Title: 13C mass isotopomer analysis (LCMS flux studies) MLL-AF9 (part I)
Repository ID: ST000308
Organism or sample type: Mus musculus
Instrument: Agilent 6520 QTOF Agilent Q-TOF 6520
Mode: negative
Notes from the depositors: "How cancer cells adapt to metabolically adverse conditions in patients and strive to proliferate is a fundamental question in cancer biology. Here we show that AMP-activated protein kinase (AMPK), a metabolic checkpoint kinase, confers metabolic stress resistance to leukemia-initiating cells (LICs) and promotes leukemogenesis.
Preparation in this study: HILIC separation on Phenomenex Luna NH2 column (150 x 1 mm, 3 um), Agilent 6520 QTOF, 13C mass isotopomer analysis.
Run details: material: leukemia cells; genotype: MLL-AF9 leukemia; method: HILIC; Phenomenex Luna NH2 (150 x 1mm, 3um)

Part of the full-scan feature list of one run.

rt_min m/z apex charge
31.41 791.544 4.2e3 -
31.41 439.281 2.6e3 -
31.41 643.432 1.2e3 -
31.43 824.591 2.0e3 -
31.43 539.322 1.7e3 -
31.43 525.143 1.7e3 -
31.43 630.541 1.3e3 -
31.44 519.272 2.5e3 -
31.46 586.510 1.5e3 -
31.48 687.580 1.9e3 -
31.48 804.585 1.3e3 -
31.49 347.088 1.5e3 -
31.51 729.535 1.5e3 -
31.51 688.607 1.5e3 -
31.51 829.595 1.3e3 -
31.53 407.153 1.4e3 -
31.54 628.543 2.5e3 -
31.56 749.530 1.9e3 -
31.56 654.558 1.4e3 -
31.58 311.913 1.2e3 -
31.58 655.545 1.2e3 -
31.63 276.932 1.9e3 -
31.63 629.543 1.3e3 -
31.66 519.267 1.5e3 -
31.66 776.569 1.3e3 1
31.66 444.232 1.2e3 -
31.68 466.147 2.2e3 1
31.68 171.137 1.8e3 -
31.71 863.649 2.0e3 -
31.71 445.228 1.6e3 -
31.73 771.572 1.5e3 1
31.73 336.897 1.5e3 -
31.73 444.237 1.2e3 -
31.74 775.563 2.4e3 -
31.74 332.915 2.1e3 -
31.74 861.641 1.8e3 -
31.79 261.055 1.8e3 -
31.79 171.137 1.5e3 -
31.79 671.621 1.2e3 -
31.81 271.156 1.7e3 -
31.81 650.476 1.2e3 -
31.84 658.575 2.6e3 -
31.84 235.178 1.8e3 -
31.84 878.524 1.5e3 -
31.84 198.953 1.3e3 -
31.86 289.059 2.5e3 -
31.86 271.099 2.1e3 -
31.86 729.541 1.3e3 -
31.88 193.052 1.2e3 -
31.89 1026.362 4.1e3 1
31.89 259.919 2.4e3 -
31.94 465.147 4.3e3 -
31.94 783.567 1.3e3 -
31.96 687.593 2.5e3 -
31.98 314.905 1.9e3 -
31.98 669.454 1.3e3 -
31.98 444.238 1.2e3 -
31.98 672.605 1.2e3 -
31.99 208.933 4.1e3 1
31.99 345.088 3.3e3 -
32.01 737.531 1.8e3 -
32.01 388.133 1.5e3 -
32.01 121.029 1.2e3 -
32.04 347.089 1.5e3 -
32.06 600.232 1.4e3 -
32.06 136.935 1.2e3 -
32.06 389.121 1.2e3 -
32.09 589.174 1.2e3 -
32.11 286.912 1.6e3 -
32.13 141.016 1.3e3 -
32.14 806.595 1.3e3 -
32.16 207.068 3.8e3 1
32.16 259.920 2.3e3 -
32.16 271.154 1.5e3 -
32.21 288.069 1.2e3 -
32.23 736.530 2.5e3 -
32.23 445.220 1.3e3 -
32.24 779.580 1.8e3 -
32.24 830.588 1.2e3 -
32.26 700.509 2.9e3 -
32.26 466.142 2.0e3 -
32.28 865.583 1.6e3 -
32.28 784.560 1.3e3 1
32.31 580.077 1.7e3 -
32.31 314.905 1.5e3 -
32.31 808.596 1.4e3 -
32.33 271.097 2.3e3 -
32.34 248.043 1.9e3 -
32.34 757.556 1.6e3 -
32.34 249.971 1.4e3 -
32.34 444.232 1.3e3 -
32.34 317.093 1.2e3 -
32.36 466.151 2.0e3 -
32.38 687.609 2.4e3 -
32.38 516.152 1.7e3 -
32.41 745.551 1.5e3 1
32.41 691.524 1.2e3 -
32.48 672.612 1.2e3 -
32.49 639.208 1.4e3 -
32.49 776.564 1.2e3 -
